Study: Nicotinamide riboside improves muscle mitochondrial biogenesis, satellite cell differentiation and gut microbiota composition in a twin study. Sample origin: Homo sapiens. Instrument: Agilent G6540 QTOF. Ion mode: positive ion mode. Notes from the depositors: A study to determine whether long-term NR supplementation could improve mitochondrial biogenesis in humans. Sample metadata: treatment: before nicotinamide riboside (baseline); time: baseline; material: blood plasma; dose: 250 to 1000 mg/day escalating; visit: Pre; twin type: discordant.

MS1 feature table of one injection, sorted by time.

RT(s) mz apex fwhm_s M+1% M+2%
218 628.498 7.9e2 43 - -
218 375.099 7.7e2 9 - -
218 605.388 6.7e2 24 - -
218 470.580 6.4e2 13 - -
219 378.324 6.6e2 20 - -
219 817.714 5.0e2 11 - -
219 354.340 4.7e2 10 - -
219 377.323 9.5e2 7 - -
219 707.488 9.0e2 12 - -
219 312.326 9.0e2 29 - -
219 193.142 7.2e2 19 - -
219 331.058 4.8e2 5 - -
219 312.158 4.5e2 4 - -
220 540.447 1.6e3 51 - -
220 527.434 1.3e3 49 27 -
220 350.112 7.5e2 9 - -
220 251.154 6.3e2 8 - -
220 333.303 6.0e2 9 - -
220 346.072 5.8e2 9 - -
220 199.063 4.8e2 4 - -
220 435.319 4.1e2 12 - -
221 537.535 1.1e3 68 - -
221 273.046 8.6e2 6 - -
221 497.424 8.4e2 49 - -
221 282.280 6.7e2 12 - -
221 256.174 5.7e2 7 - -
221 243.207 4.2e2 9 - -
221 665.461 4.1e2 21 - -
222 604.384 1.6e3 23 - -
222 378.330 7.1e2 5 - -
222 74.096 5.0e2 6 - -
223 384.347 1.2e3 17 - -
223 114.065 7.0e2 6 - -
223 408.331 4.6e2 16 - -
224 663.453 2.1e3 34 - -
224 131.118 1.8e3 6 - -
224 308.294 1.5e3 32 - -
224 584.473 1.1e3 35 - -
224 311.313 9.8e2 21 - -
224 409.372 9.1e2 33 - -
224 226.179 7.1e2 6 - -
224 557.445 7.0e2 34 - -
224 289.293 5.7e2 9 - -
224 319.284 5.5e2 7 - -
224 114.091 5.1e2 5 - -
224 395.356 1.1e3 34 - -
224 658.510 1.0e3 50 - -
224 392.288 5.4e2 4 - -
224 454.371 4.7e2 4 - -
224 222.113 4.2e2 8 - -
225 391.341 5.3e2 25 - -
225 616.476 4.2e2 9 - -
225 195.148 4.2e2 7 - -
226 336.314 1.1e3 19 - -
226 212.144 1.0e3 29 - -
226 513.419 6.8e2 26 - -
226 708.495 6.1e2 20 - -
226 131.162 6.0e2 38 - -
226 257.221 5.6e2 7 - -
226 127.087 4.9e2 5 - -
226 325.200 4.1e2 6 - -
226 286.129 1.2e3 6 - -
226 565.563 7.4e2 20 - -
226 122.054 5.6e2 16 - -
227 244.191 1.2e3 19 - -
227 347.313 4.3e2 15 - -
227 380.337 1.8e3 52 - -
227 164.074 1.1e3 6 - -
227 147.048 8.3e2 4 - -
227 282.280 7.4e2 14 - -
227 172.097 6.5e2 9 - -
227 114.055 5.9e2 5 - -
227 133.076 5.8e2 4 - -
227 585.475 5.0e2 20 - -
227 688.520 4.8e2 29 - -
227 142.097 4.8e2 8 - -
227 344.228 4.0e2 4 - -
228 614.484 1.5e3 40 - -
228 483.408 1.5e3 37 - -
228 600.468 1.1e3 45 - -
228 664.457 9.5e2 34 - -
228 923.014 6.0e2 7 - -
228 200.095 4.8e2 14 - -
229 571.460 9.0e2 39 - -
229 316.321 7.6e2 9 - -
229 288.227 4.5e2 6 - -
229 226.159 1.4e3 29 - -
229 237.169 4.3e2 12 - -
229 645.499 4.2e2 16 - -
230 615.486 6.1e2 31 - -
230 363.307 6.0e2 5 - -
230 309.297 4.9e2 13 - -
230 672.525 4.3e2 25 - -
230 59.060 5.7e2 13 - -
230 171.148 5.3e2 43 - -
230 365.342 5.3e2 40 - -
231 199.128 8.3e2 9 - -
231 202.155 6.6e2 6 - -
231 372.270 4.2e2 21 - -
232 182.058 1.8e3 6 - -
